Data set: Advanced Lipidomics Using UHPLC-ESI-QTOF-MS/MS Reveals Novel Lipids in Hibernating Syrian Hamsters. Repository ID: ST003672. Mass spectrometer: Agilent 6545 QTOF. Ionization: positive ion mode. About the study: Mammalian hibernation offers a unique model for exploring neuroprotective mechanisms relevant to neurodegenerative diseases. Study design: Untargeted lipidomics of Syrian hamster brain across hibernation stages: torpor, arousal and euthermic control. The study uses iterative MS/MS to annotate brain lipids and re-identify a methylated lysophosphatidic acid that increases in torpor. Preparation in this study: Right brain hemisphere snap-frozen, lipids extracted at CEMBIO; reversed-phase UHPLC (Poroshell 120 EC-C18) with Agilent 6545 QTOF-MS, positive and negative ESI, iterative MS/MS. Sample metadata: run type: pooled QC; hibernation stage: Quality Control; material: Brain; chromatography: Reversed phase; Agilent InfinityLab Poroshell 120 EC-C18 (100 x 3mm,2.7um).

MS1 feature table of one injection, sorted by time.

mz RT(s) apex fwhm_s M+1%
920.863 756 8.0e2 11 -
747.640 757 3.6e3 6 59
737.557 757 2.9e3 5 50
855.705 757 2.8e3 17 -
1427.994 757 1.6e3 4 -
800.713 757 1.6e3 5 -
894.691 757 1.5e3 6 -
824.735 757 1.3e3 16 -
777.670 757 1.0e3 14 -
635.644 757 9.9e2 21 -
369.350 757 8.4e2 6 -
752.711 757 7.3e2 11 -
930.763 758 4.6e3 6 60
865.761 758 3.6e3 24 56
601.519 758 2.3e3 7 56
1449.975 758 2.0e3 4 87
780.752 758 1.0e3 4 -
846.689 758 9.7e2 6 -
882.778 758 9.5e2 12 -
652.644 759 2.5e3 22 35
710.712 759 2.2e3 5 47
723.640 759 2.1e3 4 65
1475.988 759 1.6e3 5 -
1454.004 759 1.4e3 8 -
868.748 759 1.1e3 12 -
826.716 759 8.9e2 13 -
355.368 759 8.8e2 331 -
685.435 759 8.1e2 326 -
754.738 760 2.5e3 5 -
1184.394 760 1.9e3 5 90
817.701 760 1.6e3 5 69
696.684 760 1.5e3 5 -
1183.393 760 1.5e3 5 -
1144.365 760 9.8e2 4 -
718.666 760 9.8e2 7 -
1526.003 760 9.5e2 7 86
102.092 760 8.3e2 10 -
803.683 760 7.2e2 5 -
647.558 761 4.1e3 6 41
453.430 761 2.7e3 6 28
663.532 761 1.6e3 7 -
327.201 761 1.4e3 355 -
722.712 761 1.3e3 6 -
481.461 761 1.2e3 5 -
1504.018 761 9.5e2 9 -
625.586 761 8.4e2 5 -
992.939 761 7.5e2 12 -
683.629 762 8.1e3 6 54
642.602 762 3.9e3 6 44
425.398 762 1.0e3 5 -
934.879 763 6.4e3 9 67
699.658 763 1.3e3 5 -
1078.887 763 1.1e3 7 -
1080.901 763 1.1e3 5 -
658.633 763 9.8e2 4 -
1278.352 764 3.7e3 5 73
1276.352 764 2.6e3 5 110
657.579 764 1.4e3 4 -
673.551 764 1.4e3 4 -
395.356 764 1.2e3 163 -
1052.873 764 1.1e3 6 82
272.258 764 7.7e2 93 -
1502.004 765 1.7e3 7 83
1480.019 765 1.3e3 8 110
739.657 765 1.0e3 21 -
661.611 765 7.4e2 7 -
717.580 766 1.1e3 4 65
837.760 766 1.1e3 10 -
702.607 766 1.1e3 4 -
398.232 766 9.5e2 264 -
727.623 766 8.3e2 4 -
1002.788 766 8.3e2 9 -
1523.986 766 8.0e2 6 -
319.284 766 7.4e2 5 -
817.611 767 8.0e3 4 66
879.776 767 3.4e3 26 78
833.585 767 3.2e3 4 -
869.720 767 3.2e3 16 59
1013.797 767 2.7e3 10 60
1218.385 767 9.8e2 4 -
1217.386 767 7.8e2 4 -
1451.991 768 2.9e3 5 75
1430.008 768 2.4e3 5 97
575.502 768 1.7e3 5 -
1258.413 768 1.6e3 4 104
1474.975 768 1.5e3 4 60
1257.411 768 1.3e3 4 -
465.388 768 9.0e2 58 -
603.534 769 3.6e3 7 34
1456.023 769 2.3e3 5 90
721.623 769 2.2e3 5 -
740.714 769 9.2e2 5 -
1028.805 769 8.1e2 6 -
950.770 770 7.6e3 5 -
1478.006 770 2.3e3 4 98
601.519 770 2.0e3 4 52
1078.819 770 1.8e3 6 68
893.792 770 1.8e3 23 71
736.727 770 1.5e3 5 -
685.614 770 1.4e3 6 -
680.656 770 1.3e3 5 -
1500.992 770 1.2e3 4 -
768.754 770 1.1e3 4 -
607.603 770 1.1e3 21 -
419.315 770 1.1e3 71 -
909.817 770 9.5e2 10 -
924.014 770 8.3e2 50 -
721.680 770 7.6e2 6 -
753.672 771 3.6e3 8 51
697.646 771 3.0e3 8 53
432.280 771 2.7e3 388 -
712.646 771 1.7e3 9 52
610.610 771 1.5e3 7 48
659.594 771 1.3e3 4 -
656.622 771 1.1e3 11 56
661.575 771 9.5e2 11 -
226.993 771 7.7e2 7 -
1391.397 772 7.4e3 5 -
332.331 772 4.7e3 428 -
1350.368 772 2.2e3 5 127
934.832 772 1.1e3 5 -
725.651 772 1.0e3 5 -
1355.368 772 9.7e2 4 -
738.662 772 8.3e2 10 -
861.675 773 5.1e3 4 65
837.725 773 3.5e3 5 -
435.266 773 1.4e3 360 -
852.767 773 1.0e3 16 -
190.126 773 9.2e2 333 -
188.965 773 7.3e2 11 -
779.688 774 1.7e3 10 -
655.633 774 1.5e3 6 -
393.008 774 7.3e2 8 -
883.735 775 6.5e3 16 62
1332.431 775 1.6e3 4 96
350.326 775 1.2e3 53 -
169.966 775 1.2e3 163 -
1331.431 775 1.1e3 4 -
847.662 775 9.0e2 13 -
805.702 776 2.4e3 12 49
842.707 776 1.3e3 16 76
764.677 776 9.9e2 13 71
863.638 776 8.5e2 8 -
726.659 777 9.8e2 17 -
1054.819 778 1.5e3 8 76
128.126 778 1.4e3 45 -
874.650 778 1.1e3 49 -
790.690 778 7.8e2 8 -
665.655 779 6.3e3 21 49
738.743 779 2.3e3 6 51
962.911 779 1.5e3 9 75
752.675 779 8.1e2 14 -
675.589 780 2.9e3 6 44
782.770 780 2.0e3 7 54
831.717 780 1.9e3 11 53
481.462 780 1.4e3 6 -
724.720 780 1.3e3 9 61
425.400 780 1.0e3 7 -
427.388 780 8.0e2 12 -
1466.417 781 7.9e3 5 117
711.661 781 7.4e3 7 54
1465.415 781 4.9e3 5 -
670.634 781 2.5e3 8 49
1424.388 781 1.8e3 4 117
767.689 781 1.6e3 25 -
691.563 781 1.3e3 7 51
908.810 781 1.3e3 19 -
653.616 781 8.7e2 17 -
621.619 781 8.1e2 9 -
370.387 781 7.6e2 30 -
897.750 782 5.8e3 13 61
603.534 782 3.8e3 5 38
1480.022 782 2.1e3 5 98
1458.040 782 1.7e3 5 103
876.860 782 1.1e3 6 76
1502.003 782 1.1e3 5 129
1004.803 782 1.1e3 10 78
680.676 783 1.6e3 21 -
793.706 783 1.6e3 27 68
1041.828 783 1.3e3 8 57
860.818 783 1.3e3 4 66
1406.450 783 1.3e3 4 -
1030.819 783 1.1e3 12 -
935.779 783 1.1e3 5 -
1408.449 784 1.1e3 4 -
386.381 784 7.8e2 35 -
819.718 785 2.5e3 13 57
907.808 785 1.8e3 31 -
856.724 785 1.3e3 15 -
857.729 785 1.1e3 15 -
921.743 786 3.7e3 4 62
679.671 786 2.8e3 22 -
880.717 786 2.6e3 4 67
178.134 786 1.1e3 179 -
901.648 786 1.1e3 4 -
778.691 787 1.1e3 13 -
226.989 787 9.7e2 28 -
681.652 787 9.1e2 39 56
845.734 788 2.1e3 13 46
140.126 788 1.9e3 363 -
